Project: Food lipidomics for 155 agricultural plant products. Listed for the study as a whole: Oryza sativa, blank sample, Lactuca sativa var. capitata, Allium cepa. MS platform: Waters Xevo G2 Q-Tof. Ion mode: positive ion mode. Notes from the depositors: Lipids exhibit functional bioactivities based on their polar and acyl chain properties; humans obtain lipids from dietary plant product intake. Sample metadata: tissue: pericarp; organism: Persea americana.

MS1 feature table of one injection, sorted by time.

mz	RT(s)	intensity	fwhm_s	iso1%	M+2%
190.957	397	1.3e3	6	-	-
887.760	397	1.3e3	2	-	-
785.651	397	9.0e2	5	-	-
896.700	397	6.7e2	1	-	-
941.774	397	6.2e2	3	54	-
128.106	397	5.6e2	8	-	-
750.618	398	8.8e2	6	-	-
646.597	398	6.0e2	3	-	-
906.774	398	2.1e3	9	-	-
450.350	398	6.3e2	2	-	-
102.092	398	6.2e2	3	-	-
519.288	398	5.6e2	2	-	-
933.797	398	5.2e2	2	-	-
946.811	398	5.2e2	3	-	-
897.714	398	5.1e2	5	-	-
685.613	398	2.7e3	5	48	-
399.348	398	1.6e3	2	-	-
873.590	398	1.5e3	3	-	-
517.302	398	1.2e3	3	-	-
908.761	398	1.0e3	1	-	-
683.593	398	1.0e3	6	-	-
553.442	398	8.5e2	3	-	-
880.731	398	8.0e2	2	-	-
946.770	398	7.3e2	2	-	-
923.768	398	5.4e2	1	-	-
958.783	398	9.5e2	4	-	-
957.783	398	8.8e2	4	-	-
646.584	398	7.2e2	4	-	-
955.792	398	6.3e2	2	-	-
421.321	398	5.4e2	1	-	-
944.780	398	4.9e2	3	-	-
478.383	398	4.4e2	3	-	-
945.786	399	1.3e3	2	-	-
913.775	399	1.0e3	2	-	-
262.888	399	5.0e2	3	-	-
898.723	399	4.3e2	5	-	-
149.928	399	1.6e3	2	-	-
704.650	399	8.6e2	4	-	-
449.338	399	6.2e2	7	-	-
922.768	399	4.8e2	2	-	-
